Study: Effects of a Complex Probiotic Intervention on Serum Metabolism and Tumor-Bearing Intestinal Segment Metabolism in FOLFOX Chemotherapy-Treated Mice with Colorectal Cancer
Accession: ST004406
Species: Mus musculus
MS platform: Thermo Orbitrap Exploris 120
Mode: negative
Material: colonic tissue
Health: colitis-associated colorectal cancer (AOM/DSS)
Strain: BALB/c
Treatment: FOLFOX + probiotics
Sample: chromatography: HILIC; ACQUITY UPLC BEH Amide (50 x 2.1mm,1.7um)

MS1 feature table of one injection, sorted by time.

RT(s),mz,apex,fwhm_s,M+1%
199,545.970,6.7e5,11,-
199,402.998,6.5e5,5,-
199,647.970,6.2e5,6,-
199,844.961,6.0e5,9,-
199,709.978,5.5e5,3,-
199,903.002,5.3e5,5,-
199,926.964,5.1e5,5,-
199,580.057,5.0e5,3,-
199,594.988,4.6e5,6,-
199,320.996,4.5e5,5,-
199,485.001,4.4e5,6,-
199,533.987,4.1e5,11,-
199,688.973,3.9e5,5,-
199,721.956,3.7e5,11,43
199,635.990,3.5e5,4,-
199,750.979,3.4e5,5,46
199,455.012,3.4e5,3,-
199,884.954,3.3e5,8,-
199,116.972,2.8e5,5,-
199,774.939,2.8e5,6,-
199,257.074,2.7e5,2,-
199,860.993,2.6e5,7,-
199,553.009,2.6e5,6,-
199,791.981,2.4e5,4,-
199,803.958,2.4e5,5,-
199,82.004,2.3e5,5,-
199,950.925,2.3e5,6,-
199,822.978,2.1e5,7,-
199,700.954,2.0e5,10,-
199,904.981,2.0e5,4,-
199,567.004,2.0e5,6,-
199,236.077,1.7e5,3,-
199,740.975,1.6e5,11,-
200,447.118,1.4e6,2,-
200,365.115,1.3e6,2,-
200,179.037,1.2e6,3,-
200,529.121,1.2e6,2,-
200,119.016,1.2e6,3,-
200,810.045,1.1e6,3,-
200,715.036,1.1e6,3,21
200,155.001,1.0e6,5,-
200,704.081,1.0e6,3,-
200,591.022,1.0e6,9,17
200,152.044,8.8e5,3,-
200,255.109,6.3e5,6,-
200,291.006,6.0e5,4,-
200,580.505,5.8e5,3,-
200,892.048,5.6e5,2,-
200,752.005,5.3e5,3,-
200,373.009,5.1e5,3,-
200,622.496,5.1e5,3,-
200,704.499,5.1e5,2,51
200,716.479,4.6e5,3,-
200,644.060,4.6e5,3,-
200,778.990,4.2e5,10,32
200,171.027,4.2e5,5,-
200,402.234,3.6e5,3,-
200,621.507,3.5e5,3,-
200,159.029,3.0e5,4,-
200,166.983,2.9e5,3,-
200,998.013,2.8e5,3,-
200,985.006,2.6e5,3,-
200,715.491,2.6e5,3,-
200,624.057,2.4e5,3,-
200,209.003,2.3e5,5,-
200,832.027,2.2e5,3,-
200,710.477,2.1e5,5,-
200,352.211,2.0e5,4,-
200,812.025,2.0e5,3,-
200,728.461,1.9e5,3,-
200,894.029,1.8e5,3,-
200,966.957,1.7e5,5,-
200,89.037,1.7e5,4,-
200,593.475,1.6e5,4,-
200,229.080,1.7e6,3,-
200,364.058,1.4e6,3,-
200,564.036,1.2e6,4,18
200,187.108,1.2e6,3,-
200,234.046,1.2e6,3,-
200,282.056,1.1e6,3,-
200,562.057,1.1e6,3,-
200,213.016,1.1e6,3,-
200,446.061,9.9e5,3,-
200,87.008,8.4e5,5,-
200,232.093,8.1e5,3,-
200,482.034,7.8e5,4,-
200,528.064,5.5e5,4,-
200,750.024,4.9e5,3,-
200,717.087,4.8e5,3,-
200,668.021,4.8e5,3,-
200,190.035,4.6e5,4,-
200,663.497,4.6e5,3,45
200,634.476,3.9e5,4,-
200,834.006,3.8e5,3,-
200,745.500,3.8e5,3,-
200,610.066,3.7e5,3,-
200,581.494,3.7e5,3,-
200,675.478,3.6e5,3,-
200,586.019,3.3e5,3,-
200,400.031,3.3e5,4,-
200,670.001,3.2e5,3,-
200,674.489,3.1e5,3,-
200,177.040,2.5e5,5,-
200,102.019,2.4e5,6,-
200,916.010,2.1e5,3,-
200,604.466,1.9e5,3,-
200,539.504,1.8e5,3,-
200,111.008,1.7e5,7,-
200,649.008,1.6e5,6,-
200,698.495,1.5e5,7,-
201,191.019,1.4e6,4,-
201,165.040,1.3e6,4,-
201,172.957,1.1e6,5,-
201,173.008,1.0e6,3,-
201,281.107,9.9e5,7,-
201,154.947,8.9e5,5,-
201,171.077,7.6e5,3,-
201,292.066,7.4e5,2,-
201,182.031,7.3e5,12,-
201,147.029,6.3e5,12,-
201,99.008,5.9e5,7,-
201,158.043,5.1e5,4,-
201,196.993,4.7e5,3,-
201,142.998,4.1e5,4,-
201,119.048,4.0e5,2,-
201,94.980,3.5e5,5,-
201,266.087,3.4e5,3,-
201,274.039,2.8e5,3,-
201,233.029,2.8e5,7,-
201,112.988,2.8e5,5,-
201,386.040,2.7e5,4,-
201,222.035,2.6e5,4,-
201,551.484,2.6e5,4,-
201,616.493,2.5e5,10,-
201,304.038,2.5e5,5,-
201,160.024,2.3e5,2,-
201,251.096,2.3e5,7,-
201,657.495,2.2e5,4,-
201,504.015,2.1e5,4,-
201,193.035,2.1e5,7,-
201,599.454,2.0e5,11,-
201,550.046,1.7e5,5,-
201,566.469,1.7e5,11,-
201,686.470,1.7e5,4,-
201,645.468,1.6e5,3,-
202,191.067,1.7e6,3,-
202,680.956,1.1e6,13,-
202,75.008,7.9e5,3,-
202,155.020,7.7e5,6,-
202,216.098,5.7e5,2,-
202,639.954,5.0e5,11,-
202,606.968,4.3e5,11,-
202,692.936,3.8e5,10,-
202,553.986,3.4e5,11,-
202,468.043,2.8e5,4,-
202,628.474,2.8e5,9,-
202,116.928,2.7e5,11,-
202,140.974,2.5e5,7,-
202,658.972,2.3e5,13,-
202,681.456,2.0e5,10,-
202,575.492,2.0e5,9,-
202,155.032,1.8e5,7,-
202,614.984,1.1e6,13,-
202,565.967,5.6e5,11,-
202,131.034,5.5e5,3,-
202,122.022,4.5e5,12,-
202,786.920,3.8e5,11,30
202,587.473,2.9e5,11,-
202,720.949,2.9e5,13,-
202,802.951,2.8e5,12,-
202,868.923,2.6e5,11,-
202,733.938,2.4e5,10,55
202,671.932,2.2e5,7,-
202,546.472,1.9e5,12,-
202,512.985,1.8e5,11,-
203,131.046,1.7e6,3,-
203,347.032,3.6e5,3,-
203,651.935,3.3e5,9,46
203,302.121,3.3e5,3,-
203,216.023,2.2e5,3,-
203,213.049,1.9e5,3,-
203,558.452,1.6e5,8,-
204,220.118,1.5e6,3,10
204,450.978,1.3e6,11,12
204,146.082,4.4e5,3,-
204,504.969,4.0e5,11,-
204,429.036,3.6e5,3,-
204,577.946,3.0e5,11,37
204,536.946,2.8e5,9,-
204,654.094,1.9e5,3,-
204,736.096,1.7e5,3,-
204,100.985,1.5e5,10,-
204,638.945,3.8e5,11,-
204,569.932,3.1e5,9,-
204,659.949,2.2e5,11,-
204,663.915,2.0e5,8,-
204,483.964,1.9e5,8,-
205,598.953,1.0e6,11,-
205,557.951,5.1e5,9,-
205,524.966,3.9e5,9,-
205,618.949,3.6e5,8,-
205,142.995,2.7e5,13,-
205,173.093,2.6e5,4,-
205,259.129,2.2e5,6,-
206,121.029,8.9e5,4,-
206,227.067,8.7e5,3,-
206,704.917,4.2e5,10,21
206,622.914,3.9e5,9,-
206,610.933,3.4e5,8,-
206,202.083,2.6e5,3,-
206,352.944,2.2e5,9,-
206,249.996,2.0e5,4,-
206,528.930,1.9e5,8,43
206,630.929,1.7e5,7,-
206,640.455,1.7e5,11,-
206,532.981,1.3e6,14,-
206,368.975,9.7e5,11,-
206,516.950,8.1e5,9,11
206,239.076,5.6e5,5,-
206,286.973,5.1e5,11,-
206,241.093,4.1e5,5,-
206,434.947,4.1e5,10,-
206,204.970,4.0e5,10,-
206,589.928,2.0e5,8,-
206,556.942,1.9e5,9,-
206,540.911,1.9e5,7,-
206,548.927,1.9e5,7,-
206,581.912,1.6e5,7,-
206,475.948,1.4e5,7,-
207,101.980,4.5e5,11,-
207,320.033,3.4e5,3,-
207,232.093,3.3e5,4,-
207,402.036,3.1e5,3,-
207,238.030,3.0e5,3,-
207,114.017,2.2e5,3,-
207,302.072,1.6e5,5,-
208,594.959,1.8e5,8,36
208,606.939,1.6e5,9,-
208,472.002,1.5e5,7,-
208,161.056,1.4e6,3,-
208,246.034,3.7e5,3,-
208,548.955,2.3e5,8,-
208,696.929,1.5e5,9,-
209,259.104,3.1e5,3,-
209,164.038,2.4e5,5,-
209,389.999,2.1e5,15,-
209,242.114,1.5e5,6,-
210,218.077,4.3e5,3,-
210,248.998,3.6e5,3,-
210,426.960,3.3e5,8,-
210,166.996,2.3e5,3,-
210,331.001,2.2e5,3,-
210,630.958,2.1e5,9,-
210,466.952,2.1e5,9,-
210,194.905,2.0e5,7,-
210,413.005,1.9e5,3,-
210,614.928,1.6e5,7,-
210,384.949,1.5e5,8,-
210,204.033,1.4e6,3,-
210,445.130,9.1e5,3,15
210,126.056,3.3e5,3,-
210,236.004,3.2e5,9,-
210,344.957,3.1e5,9,-
210,262.954,2.5e5,9,-
211,390.100,3.7e5,3,-
211,301.043,2.6e5,3,-
212,261.054,1.1e6,4,15
212,473.072,1.0e6,5,17
212,413.052,1.0e6,5,12
212,495.054,5.9e5,3,-
212,555.075,4.2e5,3,22
212,371.041,3.7e5,5,-
212,289.038,3.7e5,5,-
212,286.101,3.1e5,3,-
212,497.034,3.1e5,2,-
212,665.084,2.7e5,2,-
212,228.098,2.4e5,5,-
212,747.087,2.1e5,2,-
212,663.104,1.8e5,3,-
212,437.013,1.6e5,2,-
212,481.162,1.7e6,2,-
212,477.117,1.6e6,3,16
212,309.067,1.6e6,4,9
212,391.070,1.6e6,5,13
212,563.165,1.2e6,2,23
212,331.049,1.1e6,5,9
212,559.120,9.7e5,3,-
212,202.083,9.4e5,3,-
212,335.094,8.7e5,3,-
212,291.130,7.4e5,3,-
212,417.096,7.3e5,3,12
212,645.168,7.2e5,2,-
212,528.203,6.4e5,5,-
212,499.099,6.0e5,3,-
212,146.059,4.3e5,3,-
212,581.102,4.0e5,3,-
212,503.144,3.8e5,2,-
212,329.086,3.7e5,3,-
212,585.147,3.4e5,2,-
212,641.123,3.4e5,3,-
212,319.077,3.2e5,4,-
212,571.129,3.1e5,3,-
212,337.087,2.4e5,3,-
212,229.043,2.4e5,4,-
212,433.070,2.1e5,3,-
212,411.088,2.1e5,3,-
212,493.091,2.1e5,3,-
212,476.148,2.0e5,3,-
212,347.022,1.9e5,9,-
212,575.094,1.7e5,3,-
212,109.040,1.6e5,3,-
212,429.025,1.6e5,10,-
212,156.005,1.5e5,36,-
213,87.008,4.0e5,7,-
213,142.998,3.4e5,5,-
213,398.089,2.9e5,3,-
213,265.020,2.6e5,8,-
213,282.120,2.4e5,4,-
213,480.092,2.0e5,3,-
214,186.038,9.9e5,8,7
214,102.056,8.5e5,3,-
214,390.161,5.6e5,3,-
214,123.902,4.0e5,39,-
214,217.063,3.8e5,2,-
214,436.091,3.8e5,3,-
214,381.099,3.8e5,4,-
214,463.102,3.8e5,4,-
214,354.088,3.2e5,3,-
214,518.094,3.2e5,4,-
214,144.027,3.1e5,5,-
214,467.147,2.9e5,3,-
214,296.061,2.8e5,5,-
214,522.139,2.7e5,3,-
214,549.150,2.7e5,3,-
214,278.051,2.6e5,5,-
214,604.142,2.2e5,3,-
214,268.040,2.1e5,5,-
214,458.073,2.0e5,4,-
214,108.093,2.0e5,3,-
214,125.900,2.0e5,87,-
214,440.136,1.9e5,3,-
214,294.067,1.9e5,3,-
214,376.070,1.8e5,3,-
214,321.078,1.7e5,3,-
214,600.097,1.6e5,5,-
214,631.152,1.5e5,3,-
214,258.070,1.2e6,4,8
214,113.035,6.2e5,4,-
214,213.048,6.2e5,7,-
214,245.113,5.0e5,3,-
214,245.088,4.1e5,3,-
214,259.104,4.0e5,3,-
214,285.081,3.7e5,3,-
214,235.030,2.7e5,7,-
214,350.043,2.6e5,8,-
214,432.046,2.5e5,8,-
214,295.051,2.1e5,7,-
214,153.027,2.0e5,5,-
214,545.104,1.8e5,5,-
214,372.025,1.7e5,7,-
214,208.020,1.7e5,7,-
214,403.081,1.5e5,3,-
215,211.083,8.0e5,3,-
215,377.055,2.5e5,9,-
215,135.029,1.9e5,4,-
215,459.057,1.8e5,7,-
215,168.077,1.5e5,4,-
216,218.066,7.9e5,3,-
216,487.176,3.0e5,5,24
216,317.033,2.1e5,7,-
216,188.067,1.4e6,3,-
216,152.002,2.7e5,3,-
216,245.076,2.6e5,4,-
216,145.051,2.5e5,3,-
216,170.057,2.5e5,3,-
216,273.044,2.4e5,3,-
216,270.070,1.8e5,3,-
216,356.118,1.5e5,3,-
217,244.166,2.0e5,6,-
217,369.097,1.8e5,6,-
218,214.048,1.5e6,4,4
218,77.054,8.0e5,3,-
218,254.014,7.5e5,13,9
218,231.098,4.2e5,3,-
218,120.038,3.2e5,3,-
218,296.051,2.0e5,3,-
218,378.054,1.6e5,3,-
218,131.035,7.7e5,3,-
218,495.168,2.1e5,5,-
219,73.029,1.7e6,5,-
219,383.113,2.7e5,5,-
219,278.012,2.6e5,3,-
219,221.004,2.2e5,3,-
219,290.022,2.0e5,7,-
219,344.957,2.0e5,6,-
219,404.103,1.9e5,5,-
219,426.960,1.7e5,5,-
219,402.999,1.6e5,5,-
219,360.988,1.6e5,6,-
220,215.032,1.6e6,3,-
